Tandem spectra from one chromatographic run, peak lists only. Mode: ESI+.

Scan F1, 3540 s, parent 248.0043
163.994/100, 171.968/69, 230.021/58, 224.744/55, 206.111/49, 57.026/49
219.813/46, 55.012/42, 70.955/40, 98.992/38, 225.124/37, 127.154/35
130.136/33, 144.017/33, 87.897/32, 202.025/31, 123.052/29, 217.059/29
227.175/27, 219.002/26, 115.033/26, 190.088/26, 69.963/26, 148.164/23
69.021/21, 237.943/20, 137.943/20, 176.911/19

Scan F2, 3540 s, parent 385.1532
129.102/100, 147.001/73, 111.014/69, 225.990/37, 101.043/25, 355.050/23
227.130/22, 223.091/20, 72.954/16, 225.069/16, 71.067/16, 91.015/15
227.841/13, 56.980/12, 239.996/11, 224.053/11, 285.055/11, 241.914/10
168.937/10, 301.866/10, 228.220/8, 246.784/7, 259.186/7, 142.180/7
149.075/7, 300.353/6, 239.128/6, 166.939/6

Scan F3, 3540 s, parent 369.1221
286.100/100, 129.019/67, 72.972/59, 91.011/56, 111.083/56, 356.098/47
146.989/41, 101.048/37, 301.974/33, 130.052/25, 285.192/23, 92.024/21
284.858/21, 71.076/20, 149.011/19, 102.074/18, 148.036/18, 57.003/18
151.069/17, 167.025/14, 73.991/13, 149.912/12, 112.084/12, 300.140/9
72.050/9, 269.976/8, 300.756/8, 169.006/7

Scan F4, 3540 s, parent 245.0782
162.881/100, 160.886/82, 145.021/75, 216.994/60, 222.018/52, 204.087/46
84.015/25, 99.076/24, 218.865/17, 83.002/17, 85.997/16, 114.098/14
171.085/13, 55.922/12, 189.035/10, 132.956/10, 179.064/10, 129.086/9
140.042/9, 72.946/9, 115.059/9, 56.986/8, 176.955/8, 184.945/7
158.937/7, 215.128/7, 186.826/6, 161.885/6

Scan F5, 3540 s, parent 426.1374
203.068/100, 139.123/29, 185.097/22, 71.035/14, 121.161/11, 56.974/9
81.011/3, 167.019/3, 149.117/2, 157.015/2, 97.023/2, 228.932/1
68.981/1, 111.065/1, 271.930/1, 270.861/1

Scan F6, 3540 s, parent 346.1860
99.047/100, 222.038/88, 123.029/71, 223.091/63, 328.060/44, 141.924/40
107.976/34, 216.045/29, 171.088/27, 256.043/27, 88.031/26, 87.006/25
254.859/25, 174.909/24, 56.933/23, 299.028/21, 68.981/20, 109.947/20
311.151/19, 269.081/18, 185.051/17, 129.172/17, 214.793/17, 210.860/17
193.017/16, 75.021/16, 272.059/16, 270.901/16

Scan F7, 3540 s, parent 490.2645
99.076/100, 420.155/29, 419.739/16, 290.100/9, 90.989/8, 401.986/8
401.661/7, 92.014/7, 395.295/7, 326.815/6, 323.120/6, 472.130/6
169.029/5, 72.940/5, 342.812/5, 371.390/5, 402.301/5, 227.049/5
432.422/4, 306.182/4, 285.200/4, 241.242/4, 313.178/4, 434.293/4
372.445/4, 200.102/4, 135.090/4, 201.791/4

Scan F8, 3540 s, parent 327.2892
98.976/100, 233.020/32, 251.045/18, 153.001/17, 174.938/11, 57.031/10
229.131/9, 95.072/8, 171.038/7, 152.069/5, 228.015/4, 127.031/3
59.049/3, 309.020/3, 227.019/3, 137.103/3, 84.957/3, 225.078/3
215.099/3, 97.115/2, 66.893/2, 105.039/2, 298.988/2, 221.170/2
169.174/2, 70.971/2, 109.093/2, 253.162/2

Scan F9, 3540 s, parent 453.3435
210.152/100, 435.318/86, 336.226/82, 206.005/70, 131.018/55, 292.163/52
256.952/44, 369.229/44, 84.959/43, 97.911/42, 425.092/42, 291.756/41
111.993/40, 227.937/40, 69.939/37, 347.825/35, 321.880/34, 380.863/34
393.371/34, 365.179/33, 360.817/32, 342.124/32, 407.731/30, 327.107/29
263.290/28, 343.278/27, 416.944/27, 339.871/26

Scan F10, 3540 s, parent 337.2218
87.032/100, 58.918/74, 308.954/37, 150.922/32, 95.111/30, 263.115/28
319.181/25, 149.975/21, 124.987/20, 111.141/20, 251.108/20, 210.153/19
120.100/18, 203.161/18, 162.992/17, 259.172/16, 97.105/16, 248.997/15
273.125/15, 221.110/15, 276.123/15, 294.824/15, 238.046/14, 213.983/14
83.103/13, 277.727/12, 255.203/12, 277.101/11

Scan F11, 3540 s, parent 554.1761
223.121/100, 241.229/75, 299.125/56, 355.184/53, 226.878/53, 239.052/45
224.042/38, 300.247/34, 221.072/32, 224.938/29, 300.884/29, 149.092/26
356.947/26, 240.090/25, 373.139/24, 370.885/22, 413.240/20, 377.409/19
480.055/18, 468.666/17, 301.212/14, 357.995/13, 226.123/13, 413.768/13
150.066/12, 280.932/12, 302.763/12, 284.811/12

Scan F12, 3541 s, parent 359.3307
99.070/100, 100.070/38, 270.129/13, 54.926/7, 176.981/3, 269.181/3
341.118/3, 226.077/3, 123.128/2, 80.993/2, 121.041/2, 91.072/2
268.824/1, 163.197/1

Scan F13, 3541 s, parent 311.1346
240.090/100, 222.065/95, 225.998/50, 225.101/44, 221.049/43, 238.979/31
91.020/28, 228.171/13, 56.959/12, 74.063/6, 183.048/6, 111.102/6
136.099/5, 294.689/5, 108.879/5, 227.129/5, 91.985/5, 228.947/5
294.117/5, 240.726/4, 142.052/4, 270.043/4, 276.942/4, 160.848/4
234.276/4, 81.885/3, 226.788/3, 149.114/3

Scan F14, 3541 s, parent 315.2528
54.911/100, 226.952/88, 81.010/82, 216.010/77, 139.127/68, 204.030/62
203.062/59, 56.947/54, 257.123/54, 71.102/53, 140.163/49, 92.127/46
148.956/43, 297.986/42, 111.145/40, 121.974/39, 125.093/34, 102.043/32
91.098/31, 127.011/30, 260.000/30, 113.077/30, 230.036/28, 121.103/27
78.961/26, 299.193/24, 281.143/24, 73.059/23

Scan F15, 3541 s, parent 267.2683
248.968/100, 56.985/88, 98.947/71, 84.966/65, 243.961/64, 55.014/44
81.105/38, 212.992/37, 123.162/36, 221.019/34, 207.107/34, 184.991/28
109.043/28, 68.978/26, 132.982/26, 71.054/25, 137.001/25, 147.014/24
88.963/22, 148.983/21, 208.962/20, 158.936/20, 205.199/19, 111.097/19
58.931/19, 83.064/18, 239.248/17, 226.026/17

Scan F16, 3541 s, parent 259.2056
214.842/100, 158.937/81, 175.028/77, 128.907/62, 213.131/59, 231.219/57
111.106/57, 99.029/52, 217.072/50, 56.997/40, 166.929/40, 147.073/37
130.034/28, 85.953/28, 109.052/24, 184.967/22, 241.153/22, 201.132/21
94.980/19, 202.767/17, 125.139/17, 203.185/17, 100.962/17, 173.027/17
187.079/16, 113.898/15, 199.140/15, 240.787/14

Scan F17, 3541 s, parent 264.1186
222.107/100, 203.957/54, 206.167/16, 246.045/16, 161.979/15, 85.067/12
236.218/11, 156.799/11, 182.814/11, 246.886/11, 219.076/9, 188.028/9
56.930/9, 126.850/8, 109.041/7, 101.124/7, 114.938/7, 122.921/7
152.113/6, 200.184/6, 222.879/6, 136.985/6, 176.108/5, 174.945/5
159.894/5, 143.014/5, 198.932/5, 229.157/4

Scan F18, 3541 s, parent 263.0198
219.005/100, 94.972/76, 163.069/74, 245.169/63, 160.906/63, 93.131/53
147.046/52, 188.947/51, 177.079/51, 70.963/49, 135.144/49, 159.865/46
217.157/45, 162.146/40, 218.017/38, 185.125/37, 207.099/36, 150.918/34
125.000/33, 105.024/33, 113.000/30, 204.895/27, 145.101/26, 157.012/25
235.000/25, 114.059/24, 173.121/24, 67.017/24

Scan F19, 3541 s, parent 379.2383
231.885/100, 250.011/94, 291.187/87, 73.095/81, 120.932/80, 314.773/71
234.997/69, 323.118/65, 361.037/52, 376.946/51, 203.144/45, 92.907/44
319.398/44, 123.055/43, 134.913/43, 197.100/39, 344.175/37, 312.876/35
154.993/34, 322.094/33, 343.143/33, 247.238/32, 276.923/32, 240.953/29
345.744/28, 302.196/26, 261.116/26, 252.900/26

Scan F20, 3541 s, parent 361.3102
128.874/100, 99.078/61, 184.906/54, 163.997/43, 240.923/39, 325.354/39
315.197/34, 303.207/32, 173.133/30, 324.991/29, 185.219/28, 104.913/27
148.858/26, 272.179/25, 171.201/24, 54.903/24, 70.938/21, 121.087/21
218.108/21, 319.108/20, 151.118/19, 187.074/19, 237.026/18, 96.987/18
94.956/18, 123.101/18, 115.017/18, 220.188/17

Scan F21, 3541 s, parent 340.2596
210.079/100, 56.971/96, 178.999/95, 101.094/80, 111.074/77, 72.965/74
138.913/73, 118.937/66, 59.008/62, 68.964/61, 167.993/61, 258.952/59
212.956/59, 309.262/56, 227.203/53, 84.983/50, 97.000/49, 55.022/49
322.125/47, 182.196/45, 121.011/44, 252.154/44, 198.862/44, 277.332/43
296.962/40, 86.037/39, 287.202/38, 238.066/37

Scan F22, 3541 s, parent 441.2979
98.993/100, 353.136/42, 100.055/29, 242.106/15, 335.262/8, 215.959/8
217.121/8, 304.736/7, 348.332/6, 392.191/6, 175.022/6, 200.202/6
371.269/6, 295.138/5, 410.374/5, 259.925/5, 221.003/4, 143.124/4
187.148/4, 215.094/4, 425.158/4, 262.997/4, 414.058/4, 234.135/4
122.943/4, 210.189/4, 424.359/3, 228.169/3

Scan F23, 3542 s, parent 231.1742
212.956/100, 203.129/78, 175.061/74, 69.102/66, 187.007/66, 133.139/62
110.969/60, 79.000/59, 157.018/58, 185.117/58, 118.957/55, 167.021/55
121.102/54, 80.991/47, 87.997/46, 128.992/42, 96.998/41, 143.067/40
143.937/39, 149.049/39, 70.012/38, 158.859/36, 109.064/36, 58.925/34
171.119/32, 147.031/32, 107.080/30, 99.111/30

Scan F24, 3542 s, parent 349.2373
146.988/100, 229.079/30, 56.921/26, 148.970/19, 99.079/11, 213.214/11
331.304/9, 59.039/9, 259.929/9, 271.199/8, 259.048/7, 70.883/7
302.950/6, 109.057/6, 99.945/5, 285.208/5, 118.922/5, 128.952/4
214.803/4, 125.056/4, 85.098/4, 102.115/4, 98.022/4, 275.063/4
139.088/3, 331.802/3, 88.989/3, 192.035/3

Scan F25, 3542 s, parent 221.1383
90.980/100, 73.035/99, 95.042/9, 75.015/4, 137.079/4, 104.993/3
207.013/3, 161.038/3, 56.983/3, 179.176/3, 165.110/2, 93.041/2
142.988/2, 123.056/2, 193.125/2, 81.058/1, 78.909/1, 109.035/1
61.065/1, 203.148/1, 69.042/1, 119.033/1, 87.045/1, 174.946/1
54.955/1, 107.051/1

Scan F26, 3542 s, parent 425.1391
98.995/100, 154.963/36, 246.766/34, 375.090/28, 402.133/24, 185.162/24
389.332/24, 365.337/22, 379.106/21, 149.009/19, 184.221/19, 299.080/19
142.185/19, 399.207/16, 365.024/16, 71.052/16, 263.013/15, 127.041/15
87.016/14, 173.149/14, 121.149/13, 356.746/12, 289.982/12, 245.175/12
268.222/12, 319.943/12, 217.265/12, 336.064/11

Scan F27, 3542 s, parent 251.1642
58.970/100, 235.188/68, 196.022/48, 59.920/33, 234.163/29, 149.973/24
56.951/22, 132.984/17, 228.757/16, 193.077/16, 98.893/14, 191.130/14
224.088/14, 121.087/13, 192.107/11, 123.960/10, 152.969/10, 57.950/10
86.986/10, 109.023/9, 147.126/9, 157.030/8, 207.946/8, 123.000/8
207.059/7, 179.057/7, 151.079/7, 154.087/7

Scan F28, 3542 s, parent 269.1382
99.082/100, 56.902/36, 100.061/33, 158.004/30, 54.947/27, 55.929/12
82.939/10, 88.121/9, 252.086/7, 70.967/6, 148.961/6, 227.875/6
111.925/6, 241.887/6, 83.896/6, 185.120/6, 200.210/5, 175.018/5
97.015/5, 58.897/4, 94.920/4, 234.945/4, 174.037/4, 145.966/4
177.165/4, 211.257/4, 85.079/4, 201.880/3

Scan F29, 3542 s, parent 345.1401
221.945/100, 299.168/24, 255.189/23, 109.065/21, 204.060/19, 326.999/18
155.139/16, 328.042/16, 215.066/15, 91.001/15, 289.205/12, 243.151/12
283.121/12, 201.045/12, 73.012/11, 177.055/11, 86.061/10, 123.164/10
258.261/10, 231.171/10, 186.850/10, 269.215/9, 146.929/9, 178.805/9
309.106/9, 281.066/8, 223.143/8, 173.064/8

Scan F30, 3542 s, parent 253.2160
197.203/100, 98.984/82, 141.084/79, 56.954/66, 123.023/42, 228.889/27
96.979/25, 95.089/24, 109.102/19, 135.078/19, 81.041/18, 107.144/18
70.991/17, 193.016/16, 133.078/15, 229.209/14, 178.870/12, 175.124/12
137.128/11, 85.059/11, 217.178/10, 58.968/10, 234.899/9, 207.135/9
225.006/9, 83.100/9, 54.950/8, 68.951/8

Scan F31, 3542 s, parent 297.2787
226.926/100, 224.990/33, 225.992/24, 73.022/22, 90.992/18, 57.007/16
283.059/14, 229.054/13, 54.973/12, 83.102/8, 280.913/8, 92.991/7
69.010/7, 71.008/6, 81.067/5, 121.116/4, 139.048/4, 85.033/3
181.098/3, 111.134/3, 209.013/3, 109.070/2, 91.963/2, 279.116/2
269.014/2, 86.976/2, 98.951/2, 159.116/2

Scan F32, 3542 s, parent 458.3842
127.134/100, 109.114/14, 181.006/14, 440.097/12, 202.944/12, 394.682/12
267.780/11, 88.110/10, 84.874/9, 56.925/9, 199.112/9, 210.124/8
311.211/7, 441.039/7, 203.931/6, 316.274/5, 359.746/5, 216.977/5
407.923/5, 248.027/5, 272.998/5, 344.980/4, 391.821/4, 152.952/4
329.197/4, 423.148/4, 379.926/4, 168.809/4

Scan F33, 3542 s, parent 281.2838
266.932/100, 91.108/49, 73.040/35, 57.009/27, 264.760/27, 150.898/23
108.979/19, 265.214/19, 95.068/18, 70.985/15, 83.116/15, 150.026/14
263.141/13, 123.066/12, 148.911/12, 110.966/10, 96.994/9, 89.050/9
132.944/9, 69.032/8, 85.121/8, 220.860/8, 225.028/8, 121.039/7
142.146/6, 54.961/6, 235.237/5, 178.789/5

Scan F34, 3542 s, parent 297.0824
228.043/100, 226.980/52, 226.051/45, 283.915/40, 72.915/31, 93.060/22
98.996/19, 92.045/18, 230.126/18, 88.952/16, 225.146/16, 229.229/15
282.020/13, 83.044/13, 280.219/12, 122.009/10, 55.947/10, 136.035/9
82.053/8, 265.901/8, 281.175/8, 254.173/7, 224.178/7, 86.966/6
211.989/6, 239.164/6, 177.897/6, 100.115/5

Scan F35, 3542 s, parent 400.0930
258.954/100, 199.010/62, 88.123/59, 57.005/37, 129.079/36, 84.968/35
82.953/33, 71.104/29, 86.086/27, 110.984/27, 383.085/22, 72.010/21
300.044/20, 147.071/19, 102.056/15, 142.917/15, 294.208/14, 55.954/14
382.199/13, 239.995/12, 277.900/11, 316.237/11, 223.053/11, 54.925/10
98.953/10, 209.853/10, 276.888/10, 338.235/10

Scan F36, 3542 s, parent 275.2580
57.007/100, 69.002/96, 122.994/88, 257.223/83, 229.066/81, 104.958/78
70.989/72, 109.133/65, 94.991/65, 136.921/58, 203.193/46, 159.095/46
133.148/45, 107.061/41, 121.153/39, 160.903/38, 149.126/35, 191.131/34
142.126/33, 201.115/32, 135.049/30, 93.122/30, 147.105/30, 118.997/29
145.106/28, 192.911/28, 82.924/26, 80.960/24

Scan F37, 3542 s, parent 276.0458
99.108/100, 204.030/58, 222.105/25, 84.019/17, 258.324/16, 217.147/15
93.010/14, 216.020/14, 135.120/14, 161.029/13, 99.979/12, 110.967/11
211.903/11, 221.798/11, 163.177/11, 89.096/11, 245.860/10, 160.148/9
129.170/9, 223.135/9, 182.135/9, 82.880/9, 57.036/8, 144.896/8
229.961/8, 138.902/8, 234.147/8, 134.053/7

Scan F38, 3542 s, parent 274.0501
202.067/100, 193.095/63, 219.917/53, 220.272/47, 256.291/44, 85.083/43
150.994/41, 221.230/35, 122.066/33, 169.106/33, 257.024/30, 56.962/30
192.110/27, 171.901/27, 71.097/26, 165.151/24, 156.010/24, 99.076/23
215.974/22, 97.026/22, 128.872/22, 69.928/20, 167.807/19, 187.131/19
109.120/18, 214.995/17, 205.263/17, 112.986/17

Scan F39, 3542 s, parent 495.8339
478.731/100, 383.045/28, 90.969/27, 461.279/22, 316.151/21, 447.047/21
360.801/21, 470.914/20, 283.025/19, 301.939/19, 479.036/18, 399.879/17
284.865/17, 376.959/16, 478.300/15, 81.034/14, 145.012/14, 299.069/13
444.938/12, 355.914/12, 207.857/11, 82.927/11, 344.811/10, 122.891/10
281.156/9, 370.787/9, 429.031/9, 379.742/9

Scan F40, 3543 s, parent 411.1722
326.987/100, 230.906/72, 369.036/26, 273.145/24, 369.434/13, 229.900/12
228.865/12, 249.026/11, 375.056/11, 272.743/8, 270.031/7, 351.012/7
317.210/6, 365.389/6, 119.046/6, 272.069/6, 348.867/6, 276.748/5
262.179/5, 347.856/5, 277.199/5, 161.044/5, 170.944/5, 326.115/4
121.066/4, 142.030/4, 290.025/4, 252.967/4

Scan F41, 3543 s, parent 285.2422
159.966/100, 268.927/55, 56.992/54, 99.000/40, 143.015/39, 142.003/38
54.899/32, 62.947/29, 71.032/27, 243.945/27, 216.004/25, 83.020/25
69.032/24, 84.870/24, 123.065/22, 124.974/20, 233.961/19, 270.868/17
80.955/15, 88.968/14, 97.042/13, 160.824/13, 172.007/12, 238.946/12
109.089/12, 105.008/12, 213.079/11, 170.174/11

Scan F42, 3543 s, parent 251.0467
59.026/100, 235.170/78, 196.106/47, 57.039/38, 149.056/37, 101.083/34
59.986/32, 150.057/22, 224.102/22, 234.170/16, 193.083/16, 228.871/14
95.079/11, 192.111/10, 220.207/10, 121.078/9, 190.941/9, 153.920/8
96.062/7, 206.027/7, 210.188/7, 120.142/6, 207.252/6, 140.039/6
91.031/5, 176.068/5, 178.944/5, 187.242/5

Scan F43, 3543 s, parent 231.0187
56.939/100, 189.172/84, 147.056/82, 161.025/82, 121.099/80, 129.023/78
175.038/70, 94.935/65, 148.981/59, 185.100/59, 69.058/56, 213.005/54
107.102/54, 109.123/52, 55.010/48, 156.844/45, 131.069/42, 158.985/41
97.080/37, 134.984/34, 203.208/34, 83.041/33, 171.070/33, 91.031/31
142.918/30, 116.152/29, 188.863/28, 92.925/27

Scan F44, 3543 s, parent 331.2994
99.039/100, 228.967/56, 270.906/32, 91.083/18, 271.320/16, 108.050/14
215.021/10, 95.079/9, 149.024/9, 92.021/7, 175.092/6, 54.975/5
121.143/5, 231.131/5, 242.192/4, 123.153/4, 313.213/4, 224.156/4
172.942/4, 239.003/4, 116.849/4, 69.013/3, 259.020/3, 150.929/3
197.028/3, 82.917/3, 166.932/3, 287.195/3

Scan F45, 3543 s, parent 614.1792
357.019/100, 355.881/49, 358.932/32, 455.828/27, 91.020/27, 286.997/23
240.090/22, 419.112/21, 299.097/18, 301.033/18, 357.887/18, 422.216/17
285.058/16, 223.080/16, 296.963/13, 550.226/13, 567.922/13, 477.085/13
420.831/12, 434.348/12, 73.000/11, 298.366/11, 544.572/10, 73.961/10
341.068/10, 303.086/10, 70.096/10, 240.842/10

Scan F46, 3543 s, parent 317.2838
217.034/100, 55.009/86, 271.122/80, 123.115/80, 261.146/77, 189.092/72
94.931/69, 299.196/68, 57.033/65, 173.125/65, 147.114/61, 121.141/59
242.860/52, 221.053/48, 115.046/48, 289.169/47, 132.099/47, 197.061/46
228.987/45, 140.119/45, 129.025/43, 175.084/42, 66.956/41, 83.062/41
171.071/39, 274.926/39, 139.149/39, 165.155/39

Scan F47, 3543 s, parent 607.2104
239.156/100, 221.119/78, 225.060/62, 240.145/45, 299.241/38, 299.966/36
449.172/35, 225.955/33, 298.884/28, 149.142/25, 72.892/21, 489.540/18
167.054/18, 221.898/17, 357.141/16, 119.928/13, 537.603/13, 590.605/12
150.004/12, 544.993/12, 133.874/11, 472.009/11, 227.073/10, 281.988/10
590.273/9, 338.881/9, 337.067/8, 359.665/8

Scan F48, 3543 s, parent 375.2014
98.995/100, 356.989/51, 72.973/49, 91.117/40, 359.138/27, 285.076/25
260.035/24, 261.809/23, 272.968/22, 213.026/21, 286.749/21, 287.263/21
122.979/20, 149.972/20, 366.351/20, 150.952/19, 357.347/19, 149.130/18
109.127/16, 307.097/16, 215.214/15, 226.982/15, 188.884/15, 329.152/14
88.058/14, 85.009/14, 295.053/14, 164.894/14

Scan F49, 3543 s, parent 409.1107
228.974/100, 270.984/76, 349.029/8, 85.069/4, 246.747/4, 391.301/4
350.179/3, 288.742/3, 109.121/3, 56.947/3, 366.943/3, 256.237/2
386.780/2, 288.059/2, 224.950/2, 94.981/2, 337.259/2, 71.069/2
269.152/2, 238.167/2, 338.227/2, 296.284/2, 289.088/2, 322.164/2
86.007/2, 358.275/2, 90.919/1, 262.234/1

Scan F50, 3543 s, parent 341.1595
99.056/100, 73.052/94, 91.013/89, 324.992/48, 54.904/11, 57.050/6
121.037/5, 323.123/4, 93.046/4, 81.021/4, 83.008/4, 74.965/4
71.027/3, 100.101/3, 201.096/2, 189.150/2, 268.876/2, 115.113/2
205.013/2, 281.245/2, 266.996/2, 299.040/2, 128.867/2, 177.051/2
60.971/2, 156.888/2, 154.981/1, 127.100/1

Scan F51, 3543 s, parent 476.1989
240.120/100, 149.083/97, 300.008/95, 371.910/91, 298.247/84, 223.189/79
226.101/72, 222.115/72, 224.105/69, 300.982/65, 302.145/64, 228.225/60
221.082/58, 167.949/53, 149.989/52, 240.963/46, 224.929/43, 227.183/42
296.038/40, 227.839/40, 372.276/39, 297.902/38, 242.150/37, 166.994/36
168.869/35, 297.265/32, 370.152/31, 284.836/30

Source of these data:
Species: Homo sapiens
Instrument: Orbitrap Eclipse
Sample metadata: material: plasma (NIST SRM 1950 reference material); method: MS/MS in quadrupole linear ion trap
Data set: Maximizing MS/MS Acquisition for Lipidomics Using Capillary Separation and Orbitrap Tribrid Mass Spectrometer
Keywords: lipidomics, nanoLC, tribrid instrument
